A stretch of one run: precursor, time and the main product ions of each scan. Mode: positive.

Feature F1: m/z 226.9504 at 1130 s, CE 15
132.9026,207; 152.8743,256; 154.9829,1000; 156.8937,268; 192.9837,305

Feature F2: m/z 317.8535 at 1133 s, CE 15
134.0319,1000; 137.1643,252; 139.9285,331; 144.9353,457; 172.8684,323; 172.9449,213; 180.8922,260; 214.8283,220; 219.8822,346; 234.8479,362; 244.8788,339; 256.9008,268; 260.8528,252; 279.2137,236

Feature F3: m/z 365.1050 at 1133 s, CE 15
156.8841,560; 157.1014,560; 172.8960,600; 195.1138,780; 247.8495,600; 253.8584,740; 268.8711,820; 287.7703,1000; 289.8183,580; 292.8832,700; 305.8593,740; 307.8630,980; 307.9159,940; 309.7960,760

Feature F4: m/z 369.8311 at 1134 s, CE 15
158.0363,412; 188.8372,471; 234.8379,794; 240.8762,529; 243.8578,574; 248.8279,471; 261.8022,574; 267.8200,642; 270.8459,1000; 278.8245,647; 288.8192,603; 295.8405,427; 301.9222,441; 352.8191,471

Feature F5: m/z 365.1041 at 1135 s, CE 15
132.9042,480; 174.8685,520; 209.8696,740; 228.8257,468; 232.8614,403; 233.1796,1000; 247.8020,442; 261.2360,428; 286.7911,545; 289.8403,474; 309.7904,692; 318.8582,416; 327.8047,390; 348.8276,935

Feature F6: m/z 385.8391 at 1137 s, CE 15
100.9559,301; 105.0691,1000; 144.0951,233; 185.8881,243; 186.0639,262; 231.0805,291; 257.8359,311; 297.7975,660; 301.8325,291; 303.8994,495; 334.9862,534; 347.8189,340; 348.7942,515; 369.7125,330

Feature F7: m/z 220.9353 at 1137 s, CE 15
111.8922,556; 130.9158,1000

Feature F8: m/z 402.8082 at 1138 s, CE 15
164.9234,694; 188.9943,755; 206.8714,877; 214.9196,653; 224.9160,918; 284.8070,693; 320.7608,694; 327.3951,857; 329.8100,1000; 334.8844,694; 335.0281,694; 344.4261,837; 344.8132,816; 358.3152,735

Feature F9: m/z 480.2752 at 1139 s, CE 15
107.0888,882; 136.0647,482; 187.1477,447; 232.9762,670; 247.0359,494; 271.7856,471; 278.8158,459; 299.8339,435; 352.8281,459; 365.7602,459; 391.8134,647; 405.7650,1000; 426.7450,447; 462.2603,482

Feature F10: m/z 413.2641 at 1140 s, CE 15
170.9718,285; 218.8382,266; 234.9068,253; 246.7773,247; 256.8523,285; 257.8524,240; 266.8102,247; 267.8478,335; 288.7932,329; 323.0181,247; 357.8069,253; 378.7765,253; 383.0411,240; 413.2670,1000

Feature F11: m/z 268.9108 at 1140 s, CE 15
132.9041,944; 155.0585,667; 156.8843,778; 176.0340,858; 180.9184,806; 187.8568,612; 198.9096,721; 205.8605,1000; 209.8749,889; 210.8813,639; 212.8372,889; 229.1956,917; 233.8664,833; 254.9082,750

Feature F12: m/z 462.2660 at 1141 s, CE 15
133.1030,765; 145.1010,500; 202.8943,843; 209.1337,1000; 222.9243,943; 254.8429,529; 258.8687,514; 326.7832,600; 332.0419,829; 343.4028,643; 360.7560,800; 360.7697,744; 379.7719,521; 462.2711,971

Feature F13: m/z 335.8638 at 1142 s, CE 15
120.9783,459; 122.9503,861; 180.8952,502; 189.8665,502; 204.8354,445; 205.8422,703; 219.9184,502; 234.8470,459; 238.8331,488; 255.8570,1000; 271.9035,947; 278.8559,473; 285.8408,416; 331.0972,416

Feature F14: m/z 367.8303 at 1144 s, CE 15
140.9986,1000; 142.8919,380; 188.1236,394; 192.8381,380; 213.8620,732; 224.9161,648; 228.8434,366; 230.8449,466; 267.1636,380; 277.8197,451; 279.8092,465; 283.7398,620; 293.8289,462; 298.9628,507

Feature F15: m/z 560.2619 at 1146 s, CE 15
169.9619,234; 189.0541,171; 220.9352,198; 229.0649,185; 288.9232,225; 318.7342,221; 349.2502,207; 363.8152,167; 404.7441,203; 408.7219,149; 427.6738,279; 453.7430,167; 541.6844,171; 560.2572,1000

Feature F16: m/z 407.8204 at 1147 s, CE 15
128.8727,499; 156.8899,524; 243.8220,372; 244.8175,279; 264.8040,1000; 276.1136,262; 276.8333,372; 293.8216,541; 293.8871,296; 296.8195,313; 309.7696,271; 326.7992,930; 348.7585,279; 353.8099,355

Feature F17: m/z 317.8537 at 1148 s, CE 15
171.8217,1000; 172.8901,390; 186.8772,475; 186.9117,373; 188.8378,491; 199.8169,593; 207.9167,373; 210.1390,475; 213.8421,373; 214.8284,441; 221.0792,475; 227.8528,373; 229.8529,508; 272.8846,459

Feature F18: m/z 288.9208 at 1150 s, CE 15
135.9016,433; 173.8711,400; 192.8906,683; 200.8729,767; 209.9438,1000; 211.0777,867; 212.9045,483; 214.8270,867; 228.8804,417; 231.9070,650; 232.8272,567; 253.8588,400; 255.8469,617; 287.0494,583

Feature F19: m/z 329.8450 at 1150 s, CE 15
127.8633,416; 135.0031,403; 148.1241,520; 185.8364,520; 209.8712,455; 217.8409,1000; 224.8501,416; 225.8956,429; 248.8313,637; 269.8376,546; 271.8496,715; 287.8494,728; 288.8441,611; 290.8371,520

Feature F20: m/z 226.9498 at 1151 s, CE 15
111.3080,499; 112.8987,289; 121.6001,289; 134.7298,365; 174.2281,385; 190.9369,385; 219.6894,1000

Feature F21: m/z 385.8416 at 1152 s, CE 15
172.8875,948; 200.8819,1000; 227.8330,672; 234.7634,672; 247.7946,638; 256.8509,707; 258.8593,672; 274.8591,672; 277.8362,707; 278.8438,655; 288.2766,689; 324.8991,759; 329.9579,707; 360.8267,707

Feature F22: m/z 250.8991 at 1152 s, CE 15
151.9217,829; 183.0910,1000; 196.8099,333; 209.8221,333

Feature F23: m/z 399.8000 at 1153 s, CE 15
207.9932,498; 214.9138,597; 249.8355,500; 264.7956,742; 269.8799,807; 269.9465,403; 285.7853,1000; 287.8581,645; 294.8204,548; 295.8081,532; 295.8375,645; 310.8061,452; 314.8132,419; 353.8522,516

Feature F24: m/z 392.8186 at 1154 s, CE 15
156.8874,742; 171.8602,453; 174.8812,500; 186.9086,578; 219.8709,516; 231.8562,438; 258.8282,625; 260.7924,750; 261.8568,1000; 300.7669,531; 309.8629,969; 312.7905,844; 317.8341,531; 358.8822,578

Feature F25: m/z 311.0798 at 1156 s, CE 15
108.0443,914; 108.0486,240; 156.0754,655; 156.0798,699; 192.8715,351; 209.8706,1000; 210.8753,941; 211.8826,458; 218.0234,325; 227.8865,259; 229.8817,341; 232.0970,273; 233.8359,273; 311.0775,598

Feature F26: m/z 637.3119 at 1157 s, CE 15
348.7938,833; 356.8075,556; 372.1730,629; 458.6969,629; 458.8859,722; 463.6873,852; 500.0953,704; 500.6641,667; 501.6755,944; 502.0345,593; 521.1916,593; 554.6909,648; 569.7353,778; 615.7460,1000

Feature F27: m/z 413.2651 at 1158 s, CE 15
142.9534,714; 248.9788,442; 250.8279,480; 256.8428,597; 259.8631,493; 260.7774,480; 264.7974,506; 265.8054,545; 314.7444,779; 350.7630,1000; 355.8079,468; 357.7985,559; 365.7550,571; 413.2657,597

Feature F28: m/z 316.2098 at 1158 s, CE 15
143.0602,500; 174.8894,685; 189.8674,556; 191.8247,537; 198.1029,593; 198.9410,1000; 211.8667,481; 212.8754,556; 214.8322,463; 216.1842,889; 222.8738,444; 231.0454,574; 242.9131,981; 247.8822,593

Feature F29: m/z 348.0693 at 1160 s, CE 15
136.0598,583; 156.8901,252; 157.8988,362; 202.8322,418; 204.8275,921; 204.8350,1000; 224.9122,252; 227.7903,227; 264.8431,258; 266.8402,436; 278.7975,227; 283.8451,424; 284.8434,369; 289.8417,221

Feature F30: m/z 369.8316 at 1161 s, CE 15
138.9067,406; 155.8016,432; 170.0030,406; 184.1666,406; 204.8341,840; 207.8321,446; 213.1698,406; 213.8588,1000; 228.8609,500; 260.8815,622; 311.8294,878; 328.8136,419; 329.7933,554; 331.8453,406

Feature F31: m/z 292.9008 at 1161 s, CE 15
133.9025,784; 135.9837,810; 169.8687,621; 172.8651,919; 184.1179,649; 190.8694,621; 203.8915,756; 205.0214,676; 207.8795,702; 216.8822,702; 218.8705,810; 224.9096,702; 234.8277,838; 258.8897,1000

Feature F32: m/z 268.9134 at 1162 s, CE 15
148.9928,355; 180.9185,355; 193.8705,516; 205.2192,286; 209.8696,306; 210.8803,1000; 211.8320,339; 212.8723,484; 213.8748,500; 231.8618,452; 233.8624,516; 241.0923,887; 244.0485,336; 254.9371,500

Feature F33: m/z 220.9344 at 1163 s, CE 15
133.9088,346; 150.9008,539; 151.9172,654; 153.9140,558; 154.0791,904; 154.1733,289; 160.8638,327; 177.1893,654; 219.1042,1000

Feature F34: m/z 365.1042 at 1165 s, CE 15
137.9198,696; 164.1519,609; 190.8463,807; 197.8699,630; 204.8399,891; 212.8564,652; 215.0157,717; 228.9128,913; 234.9822,696; 245.1442,826; 259.0949,672; 289.8393,696; 307.8408,1000; 331.7981,652

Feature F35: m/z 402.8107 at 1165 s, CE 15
174.8989,576; 206.9060,695; 208.8503,627; 211.8658,542; 220.8457,593; 247.8920,1000; 265.8440,1000; 270.8089,542; 271.9503,508; 296.7999,712; 301.8477,542; 312.8089,943; 345.8156,932; 346.7762,576

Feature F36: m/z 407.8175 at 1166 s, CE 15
172.8637,799; 216.7953,591; 227.8047,730; 227.8194,625; 229.0418,678; 254.8457,747; 262.8076,556; 275.8383,504; 293.7855,591; 299.8348,504; 304.9211,573; 326.7921,1000; 328.8224,573; 348.7569,956

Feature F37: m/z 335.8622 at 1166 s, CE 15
127.8633,556; 143.8178,733; 162.0099,1000; 200.9291,778; 204.8346,645; 206.9008,853; 208.8507,711; 209.8785,578; 215.8745,556; 241.0873,600; 261.1003,600; 275.8387,600; 279.1058,578; 298.8627,533

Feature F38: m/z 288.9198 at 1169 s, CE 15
128.8736,365; 140.9141,476; 156.8870,556; 159.0286,1000; 162.0730,490; 173.8659,397; 180.9950,714; 204.8302,413; 204.8413,460; 211.8595,444; 212.8658,508; 229.8672,405; 229.8754,483; 270.8311,428

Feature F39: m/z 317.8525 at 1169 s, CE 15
132.0840,553; 132.9057,936; 188.8587,532; 196.8590,979; 200.8357,660; 212.8395,1000; 214.8369,681; 232.8243,489; 233.8379,511; 248.0681,617; 248.8770,511; 259.9013,724; 270.8557,724; 278.8513,745

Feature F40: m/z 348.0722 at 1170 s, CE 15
136.0630,310; 148.0645,197; 171.8602,200; 204.8330,1000; 214.9148,169; 226.9015,141; 230.1894,197; 248.8278,451; 255.1523,197; 264.8419,283; 266.8331,334; 267.8529,148; 269.0674,149; 328.9571,125

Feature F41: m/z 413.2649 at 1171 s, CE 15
104.8469,802; 164.9353,904; 209.8721,554; 240.8775,744; 251.8824,569; 265.8083,685; 266.8683,569; 278.8331,612; 280.7856,525; 301.1461,598; 303.7548,729; 311.8372,627; 338.7644,1000; 400.0004,744

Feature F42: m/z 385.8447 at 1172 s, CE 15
184.1186,439; 213.8673,352; 249.8355,681; 256.8506,363; 261.8568,527; 264.7995,1000; 265.8004,615; 273.0103,439; 273.8419,439; 276.8259,396; 277.8349,359; 298.8350,450; 326.8019,363; 345.1501,363

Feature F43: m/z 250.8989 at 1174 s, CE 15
148.9083,455; 151.9278,576; 160.9037,727; 167.0860,904; 167.9148,727; 181.1011,727; 194.8671,606; 195.0951,909; 221.1154,1000; 239.0636,788

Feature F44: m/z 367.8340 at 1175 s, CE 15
156.1980,642; 180.8951,602; 205.8447,602; 212.8570,722; 213.2679,662; 228.8170,662; 249.8340,802; 257.8616,602; 257.8740,882; 267.8568,702; 284.8640,642; 289.8043,662; 309.7974,1000; 328.9954,742

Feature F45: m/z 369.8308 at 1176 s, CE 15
121.8618,631; 122.8657,461; 136.0617,969; 207.9785,508; 211.2206,677; 214.8892,508; 238.1270,523; 244.8960,692; 249.8421,508; 285.0099,908; 296.8494,631; 296.8824,1000; 311.7932,554; 335.8264,708

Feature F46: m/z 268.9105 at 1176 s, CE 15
105.0709,314; 115.9706,371; 126.8748,443; 130.9132,657; 185.8952,1000; 189.8635,414; 192.8705,300; 196.8240,371; 210.8779,583; 212.8782,271; 213.8748,457; 217.7844,428; 230.8174,286; 265.0281,400

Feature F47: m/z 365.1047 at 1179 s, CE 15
110.9293,420; 129.1425,536; 156.8962,594; 158.9926,942; 174.8745,1000; 175.8571,493; 186.8577,623; 194.8761,783; 212.8263,725; 227.8989,478; 231.8917,696; 258.9772,797; 283.8193,536; 321.0088,449

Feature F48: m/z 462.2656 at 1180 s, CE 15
205.8882,375; 208.0591,354; 210.1413,375; 221.9238,510; 240.9272,375; 252.0715,1000; 277.1927,760; 313.7705,364; 316.8694,926; 338.7203,385; 358.7721,822; 372.7959,427; 397.7716,502; 421.3212,541

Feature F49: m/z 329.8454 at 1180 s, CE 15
171.8590,856; 185.8642,632; 195.8874,632; 206.8206,755; 206.8429,614; 209.8735,1000; 217.8404,918; 223.8281,667; 233.8389,684; 236.9059,684; 249.8314,682; 250.8313,676; 252.8430,684; 269.8467,771

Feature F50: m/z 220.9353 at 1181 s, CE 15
132.9076,366; 133.9782,1000

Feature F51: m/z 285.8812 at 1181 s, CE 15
138.9829,508; 172.8600,294; 192.8677,549; 192.8746,427; 203.8211,308; 208.8735,281; 209.8732,1000; 209.8788,388; 212.8675,308; 213.8749,281; 217.8757,294; 227.8780,656; 229.8728,375; 248.8381,374

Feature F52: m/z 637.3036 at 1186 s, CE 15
222.9234,508; 398.1768,644; 416.7503,644; 435.9577,525; 438.8095,559; 478.7451,1000; 541.8080,593; 544.7642,627; 558.6605,542; 568.2955,813; 572.7001,661; 591.6624,542; 618.6562,559; 631.7785,796

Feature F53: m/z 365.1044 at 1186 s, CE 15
100.9658,717; 170.9074,804; 184.8738,739; 203.0546,1000; 217.8033,913; 231.8588,587; 244.8181,913; 262.8622,609; 266.8390,978; 274.0952,913; 279.9373,761; 285.8095,630; 293.8291,522; 303.0308,522

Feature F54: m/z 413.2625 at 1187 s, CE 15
141.0735,390; 187.8282,350; 201.8847,268; 204.8345,724; 208.8072,350; 222.9187,301; 262.8628,293; 265.8023,577; 283.8188,333; 300.8234,322; 355.1303,1000; 357.8055,439; 364.2722,342; 413.2659,496

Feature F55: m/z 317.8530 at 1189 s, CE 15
115.9390,490; 132.0929,469; 187.2389,490; 220.8846,918; 228.9460,612; 230.8960,775; 233.8101,1000; 234.8278,510; 238.8717,510; 255.8778,653; 264.8699,653; 291.8132,531; 298.8579,469; 299.9774,755

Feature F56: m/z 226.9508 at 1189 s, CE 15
105.0431,700; 123.7281,467; 132.9041,1000; 148.0445,900

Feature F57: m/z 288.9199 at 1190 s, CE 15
127.8639,597; 162.8810,581; 165.8745,984; 184.8852,516; 186.8429,499; 209.8711,887; 210.8529,548; 211.8659,614; 224.9260,709; 230.8790,1000; 244.9097,484; 254.8425,597; 256.8728,452; 283.3520,436

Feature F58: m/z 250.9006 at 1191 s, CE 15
150.9593,1000; 153.8913,274; 155.0995,887; 164.1496,339; 212.8734,629; 230.1380,226; 236.1145,451; 246.3123,290

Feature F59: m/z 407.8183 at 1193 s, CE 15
173.8810,293; 190.8947,307; 217.0540,314; 228.8618,307; 276.8290,264; 277.7630,264; 277.7751,271; 289.7554,264; 300.7892,257; 308.7886,279; 321.7651,300; 326.8021,1000; 328.7941,279; 351.8126,300

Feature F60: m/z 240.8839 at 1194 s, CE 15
136.9026,577; 138.8725,846; 145.8904,1000; 190.8792,885; 196.8578,654; 204.9051,731; 206.8296,692

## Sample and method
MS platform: Waters SYNAPT G2-S
